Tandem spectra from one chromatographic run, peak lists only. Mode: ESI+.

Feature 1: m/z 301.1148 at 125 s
strong (>30%): 211.081 239.077 283.104
medium (5-30%): 167.054 222.073 212.085 265.095 235.082 247.082 240.080 223.081 195.086 195.050
weak (<5%): 284.107 169.069 185.066 219.087 237.098 236.088 193.071

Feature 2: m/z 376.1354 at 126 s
strong (>30%): 376.136 123.042
medium (5-30%): 297.049 359.129 334.129 374.161 331.131 360.104 362.123 358.111 285.890 281.868 247.899 219.056 332.072 372.172 300.089 259.854 313.797 374.209 334.368 318.857 328.130 331.853 295.045 322.865 226.120 274.962

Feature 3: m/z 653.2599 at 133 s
strong (>30%): 327.131
medium (5-30%): 328.134 221.087 299.135 136.069
weak (<5%): 300.138

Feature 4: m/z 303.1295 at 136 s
strong (>30%): 211.082 195.086 239.077
medium (5-30%): 283.104 167.055 212.084 285.120 235.082 247.082 222.074 284.107 207.085 196.089 223.080 240.079 265.094 185.065 195.049 236.087 168.060
weak (<5%): 193.070 248.084 254.078 237.097 253.069 219.088 221.102 208.092

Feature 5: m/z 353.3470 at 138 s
strong (>30%): 273.004 239.065 275.001 204.096 311.231 177.985 207.068 208.094 304.190 111.112 247.008 315.226 188.837 247.992 267.063 151.086 164.063 215.956 205.933 245.097 205.828 250.256 253.922 273.848 198.081 135.113 180.915 181.000

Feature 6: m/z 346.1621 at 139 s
strong (>30%): 222.107 171.073 300.079 276.893 204.062
medium (5-30%): 196.941 258.069 303.278 346.165 195.060 310.819 189.082 198.072 205.007 153.948 178.079 228.133 297.894 249.139 274.910 324.085 136.069 174.083 176.064 198.099 281.059 132.934 164.063

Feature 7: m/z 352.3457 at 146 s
strong (>30%): 311.310 329.320
medium (5-30%): 312.312 330.322 304.114 309.294 213.198 241.230 227.214
weak (<5%): 171.150 185.167 313.314 127.086 143.119 255.244 251.269 259.242 157.135 283.278

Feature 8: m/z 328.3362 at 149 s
strong (>30%): 169.209 313.113 136.070 290.090 280.096 252.924 207.826 169.000 182.044 222.106 195.048 209.130 186.860 325.181 270.274 183.107 136.057 190.118 159.075 190.077 309.149 131.042 310.137 204.853 254.114 266.087 274.140 137.019

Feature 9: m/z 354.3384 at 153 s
strong (>30%): 311.309 329.321 352.337
medium (5-30%): 312.312 330.322 241.229 127.087
weak (<5%): 275.019 309.295 199.182 259.240 313.310 185.167 213.199

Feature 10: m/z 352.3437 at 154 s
strong (>30%): 311.310 329.320
medium (5-30%): 312.312 330.323 309.294 241.230 227.214
weak (<5%): 313.308 171.150 255.245 199.182 251.268 331.319 129.102 157.135 213.198

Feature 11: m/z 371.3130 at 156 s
strong (>30%): 227.123 318.990 328.020 253.995 229.097 185.121 218.994 215.973 202.083 358.087 212.139 356.087 291.067 291.999 178.114 230.099 346.171 304.071 202.032 259.191 270.275 308.142 184.008 246.112 330.094 300.998 331.116 254.990

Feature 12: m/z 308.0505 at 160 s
strong (>30%): 283.107 178.080 243.061 254.865 290.098 231.108 235.054 263.088 290.883 266.098 216.096 179.083 272.875 247.092 305.150
medium (5-30%): 306.129 145.116 241.033 201.952 149.019 264.121 277.215 216.114 120.075 288.121 251.069 173.863 221.074

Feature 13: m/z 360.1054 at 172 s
strong (>30%): 342.094 314.098 313.090
medium (5-30%): 360.105 255.083 343.098 254.077 212.066 315.102
weak (<5%): 227.089 344.102 296.089

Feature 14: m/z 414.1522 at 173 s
strong (>30%): 178.080 219.059
medium (5-30%): 173.053 201.050 179.083 147.038 220.061 270.116 191.066 202.053 163.068 272.087
weak (<5%): 208.075 271.112 250.078 336.132 221.934 307.915 259.866 253.079 281.080 273.216 285.835 160.066 226.068 339.234 361.085 223.793

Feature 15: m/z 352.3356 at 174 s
strong (>30%): 311.309 329.320 312.313 352.337
medium (5-30%): 330.323 309.294 227.215 313.310
weak (<5%): 311.007 259.242 127.087 157.135 255.247 241.229 143.120 185.165 213.198 285.118 331.322 281.261

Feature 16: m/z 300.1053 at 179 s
strong (>30%): 211.081 239.077 136.055 283.104
medium (5-30%): 167.054 247.082 235.083 212.084 195.050 265.093 284.107 222.074 240.080 185.064 193.070 237.097 223.080 168.057 219.087 207.086 206.078
weak (<5%): 208.093 236.088 253.093 300.106 285.112

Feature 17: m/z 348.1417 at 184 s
strong (>30%): 222.107 220.127 169.070 313.115 164.065
medium (5-30%): 345.142 177.932 257.031 207.086 127.031 217.079 314.118 245.007 164.100 272.089 150.052 301.082 185.168 256.054 259.818 217.980 285.079 165.892 200.065 274.998 149.071 141.101 147.036

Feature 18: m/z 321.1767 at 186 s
strong (>30%): 136.070 304.151 208.090 167.054 183.105 164.062 258.145 162.084 215.085 279.090 214.890 276.155 186.023 149.054 236.826 214.122 303.117 173.088 137.041 249.857 265.102 175.067 183.053 185.961 211.087 275.197 139.034 166.001

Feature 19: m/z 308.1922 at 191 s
strong (>30%): 294.094 262.152 254.864 272.874 264.136 290.098 263.136
medium (5-30%): 183.109 306.126 304.149 246.072 178.044 255.860 231.107 273.027 277.212 219.856 235.143 291.079 187.057 228.197 232.093 288.119 136.067 292.133 127.030 218.077 274.107

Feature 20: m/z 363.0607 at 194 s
strong (>30%): 219.108 273.029 319.034 317.057 360.176 220.112
medium (5-30%): 272.021 264.989 244.023 320.040 335.064 291.042 318.058 217.043 275.024 308.821 299.040 325.288 274.031 277.046 316.138 360.106 309.002 345.106 201.044 195.116 241.089 361.181

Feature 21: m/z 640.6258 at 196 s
strong (>30%): 329.322 311.307 312.314 605.425 309.134 133.043 178.996 119.027 157.134 313.289 151.019 507.321 259.007 219.107 371.312 213.195 276.971 136.022
medium (5-30%): 143.119 462.225 229.220 341.231 406.755 425.939 559.307 565.735 295.278 424.071

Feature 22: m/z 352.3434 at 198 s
strong (>30%): 311.309 329.320
medium (5-30%): 330.324 312.313 127.087 309.294 185.166 313.309 241.228 171.151 199.182
weak (<5%): 255.247 213.198 283.277 311.067

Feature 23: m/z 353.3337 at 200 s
strong (>30%): 230.112 224.122 260.085 254.077 292.113 123.109 173.063 229.045 332.067 294.125 138.130 141.103 162.085 256.126 161.056 292.147 199.835 213.135 241.974 203.968 308.150 199.105 322.167 350.161 232.089 251.110 158.968 181.100

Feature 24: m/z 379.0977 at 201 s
strong (>30%): 331.072 253.066 349.081 178.972 332.071
medium (5-30%): 277.150 240.063 245.978 316.117 272.093 225.026 329.053 213.961 288.062 221.985 171.977 245.133 263.041 274.079 243.060 147.038 362.118 114.086 181.098 197.021 350.089 231.025 189.987

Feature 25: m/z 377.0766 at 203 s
strong (>30%): 331.071 349.081
medium (5-30%): 225.027 178.973 162.978 303.072 332.071 288.063 249.155 276.064 362.123 247.013 277.148 201.027 224.018 339.080 347.090 169.021 169.001 217.986 243.040 300.086 330.074 197.030 223.012 247.079 253.068 275.007

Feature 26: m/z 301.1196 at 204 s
strong (>30%): 211.081 283.105 167.054 239.077
medium (5-30%): 235.082 247.082 265.093 212.084 222.074 223.081 193.071 240.080 284.107 195.051 185.064 169.069 248.083
weak (<5%): 237.097 236.088 219.086 207.086 234.072 168.058

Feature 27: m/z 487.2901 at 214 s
strong (>30%): 211.139
medium (5-30%): 277.151 212.142
weak (<5%): 136.069 183.143 278.153

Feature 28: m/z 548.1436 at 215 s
strong (>30%): 300.031 277.149 336.007 211.139 301.038
medium (5-30%): 546.147 302.031 243.965 354.019 338.006 318.036 319.042 271.149 356.015 127.033 260.962 246.859 153.058 264.051 352.108 355.100 349.054 360.074 313.102 320.108 356.882 200.911 211.992

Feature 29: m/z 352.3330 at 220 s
strong (>30%): 267.075 211.138 211.011
medium (5-30%): 285.086 237.027 154.067 262.033 268.080 253.992 265.060 227.064 264.052 183.145 266.071 209.031 293.048 255.037 311.069 235.046 208.997 227.010 242.084 223.069 336.192 187.979 227.196 253.231 265.078

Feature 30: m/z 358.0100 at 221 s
strong (>30%): 211.139 210.002 264.050
medium (5-30%): 222.005 267.076 235.113 149.068 227.006 207.989 167.956 279.115 212.141 159.953 282.060 155.074 183.144 265.054 232.054 275.069 149.016 189.977 240.084 253.127 159.975 208.993 225.999 237.030 250.010

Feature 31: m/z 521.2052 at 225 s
strong (>30%): 311.066 267.076 475.197 493.211 211.138
medium (5-30%): 329.076 476.199 312.068 310.068 212.142 293.051 494.212 330.078 285.088 265.057 268.079 265.082 519.182 479.228
weak (<5%): 477.211 491.219 209.984 473.208 276.998 237.028 460.175 495.216 479.196

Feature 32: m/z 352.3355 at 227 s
strong (>30%): 267.075 211.011 285.085 211.139 154.068 208.994 212.955
medium (5-30%): 265.016 261.097 262.036 176.103 268.079 311.066 237.027 223.982 263.045 227.007 242.958 265.059 282.059 210.003 222.855 255.036 277.893 222.104 244.052 183.144 293.052

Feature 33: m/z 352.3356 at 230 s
strong (>30%): 267.076 211.140
medium (5-30%): 208.996 211.012 223.012 249.086 237.028 227.007 285.051 265.056 234.068 302.129 221.068 268.079 271.139 179.120 199.136 132.074 212.953 232.051 263.043 166.994 181.127 226.971 213.992 277.891 183.993 189.950

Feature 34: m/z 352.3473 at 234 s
strong (>30%): 267.075 211.139
medium (5-30%): 263.043 211.013 291.128 268.079 208.994 235.832 235.048 224.992 242.956 306.093 158.954 239.053 240.070 256.100 314.068 217.067 249.084 261.048 224.123 269.087 227.197 234.107 275.115 224.167 175.125 195.118

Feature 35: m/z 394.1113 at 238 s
strong (>30%): 356.063 394.111 211.139 350.120 376.100 253.994 311.065
medium (5-30%): 358.089 370.083 310.058 167.028 354.072 366.115 309.074 272.086 330.094 312.069 332.111 306.062 374.076 318.036 357.067 272.127 392.130 352.068 333.125 326.094 351.125

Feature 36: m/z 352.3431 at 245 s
strong (>30%): 226.138 224.121 113.069 127.032 267.075 287.140 281.093 172.071 285.082 338.102 229.059 210.008 280.129 212.122 243.087 182.076 131.078 211.139 222.223 257.227 158.078 203.048 279.045 287.088 254.104 286.069 309.180 126.085

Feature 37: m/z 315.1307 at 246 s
strong (>30%): 211.081 283.104 167.054 247.082 239.077
medium (5-30%): 235.082 265.093 185.065 212.085 284.107 236.089 195.049 248.085 219.086 193.070 225.097 207.086 168.058 222.075 237.097 253.094 223.080 240.081 206.079 169.070
weak (<5%): 266.098 208.092

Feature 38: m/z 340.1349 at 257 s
strong (>30%): 212.085 324.083 295.078 136.067 231.163 325.085 279.082 111.038 313.114 229.100 153.048 246.071 235.081 249.088 221.071 232.092 162.084 285.093 168.113 257.040 256.131 296.085 225.072 280.115 309.093 137.064 213.814 195.088

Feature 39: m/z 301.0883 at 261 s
strong (>30%): 211.081 283.103 167.055 239.076
medium (5-30%): 235.081 147.037 284.108 247.083 265.093 178.044 136.032 195.050 236.090 193.071 185.066 119.042 212.085 195.085 223.082 213.061 154.081 137.040 172.069 214.081 206.079 256.093
weak (<5%): 228.100 168.058

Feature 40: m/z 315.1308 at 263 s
strong (>30%): 211.081 239.077 283.104
medium (5-30%): 167.054 240.080 212.085 247.082 284.107 235.082 265.094 222.074 195.050 223.081
weak (<5%): 169.070 193.070 185.065

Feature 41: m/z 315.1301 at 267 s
strong (>30%): 211.081 239.077 283.104 235.082
medium (5-30%): 167.054 247.082 265.094 212.085 240.079 284.106 195.050 236.086 225.097 223.081 185.066
weak (<5%): 222.076 248.085 169.070 207.087 168.057

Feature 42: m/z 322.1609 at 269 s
strong (>30%): 183.054 241.069 242.076 194.112 322.161 195.116 279.090 152.063 263.077 170.054 196.068 160.070 254.076 202.079 205.100 198.088 191.067 215.088 227.086 240.059 278.135 197.068 246.107 304.149 190.081 214.078 158.054 132.074

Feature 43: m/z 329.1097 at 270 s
strong (>30%): 251.076 211.081 167.055 223.081 225.061 222.074
medium (5-30%): 239.077 212.084 297.083 206.078 226.067 250.068 279.074 168.059 185.065 193.070 237.060 252.080 197.065 280.076 182.077 195.050 210.072 207.085 169.069 224.084 152.064 235.082

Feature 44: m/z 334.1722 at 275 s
strong (>30%): 179.113 201.061 207.109 188.065 198.050 246.069 134.052 219.080 310.159 178.116 209.124 316.152 191.119 256.164 276.082 146.090 283.090 192.095 265.112 286.104
medium (5-30%): 179.076 270.072 178.081 181.068 238.081 171.114 319.134 174.087

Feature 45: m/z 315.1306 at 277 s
strong (>30%): 283.104 211.081 247.082 167.054 239.077 235.082
medium (5-30%): 284.108 236.089 265.093 195.050 185.065 212.084 219.087 223.081 237.096 207.087 222.074 248.087 253.092 225.098 168.059 240.081 193.070 213.061 169.070
weak (<5%): 206.079 208.094 266.097

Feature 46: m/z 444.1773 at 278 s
strong (>30%): 277.151 249.156 341.150 249.119
medium (5-30%): 278.154 250.158 211.139 181.091 273.084 209.088 235.081 166.079 329.063 194.110 245.124 282.094 192.059 299.100 286.104 298.164 291.118 164.063 316.118 182.076 277.032 188.067 342.152 236.084

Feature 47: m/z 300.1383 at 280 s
strong (>30%): 223.081 267.109 211.081
medium (5-30%): 167.054 249.097 224.084 268.112 207.085 193.071 206.078 212.084 169.070
weak (<5%): 195.050 185.065 221.102 250.102

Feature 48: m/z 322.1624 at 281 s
strong (>30%): 274.140 218.075 320.144 195.143 194.147 174.084 279.090 236.102 322.160 192.060 231.081 136.070 183.064 204.062 208.088 193.066 240.098 246.109 292.150 202.080 230.077 160.072 147.037 209.097 233.113 246.085 194.112 162.085

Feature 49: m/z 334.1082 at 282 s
strong (>30%): 209.124 218.076
medium (5-30%): 219.083 217.068 136.055 202.080 204.118 290.099 244.092 210.128 172.069 246.068 174.082 148.054 229.067 160.070 173.076 188.064 185.075 201.071 200.065 178.080 224.083 176.064 289.087 186.050 258.109 179.113

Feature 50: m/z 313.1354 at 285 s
strong (>30%): 283.104 313.135 209.065 295.105 281.088 284.107
medium (5-30%): 267.131 297.120 282.091 239.075 158.111 181.100 168.059 311.132 310.161 271.195 310.138 298.126 188.063 167.028 277.094 311.098 268.135 270.118 220.056 248.087 239.143 252.119

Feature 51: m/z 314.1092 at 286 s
strong (>30%): 211.081 167.055 181.070 283.103 239.078 235.080 247.080
medium (5-30%): 195.050 222.074 182.074 265.094 199.080 281.089 207.085 253.089 167.028 120.075 164.099 185.064 212.083 193.071 169.069 267.127 296.087 154.150 272.088 210.072 264.098

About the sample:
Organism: Aspergillus terreus
Mass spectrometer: impact II
Sample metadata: extract: ethyl acetate; method: impact II; medium: YPD; strain: NIH2624
Project: Aspergillus terreus NIH2624 in different media
Keywords: Aspergillus terreus NIH2624, Aspergillus
Repository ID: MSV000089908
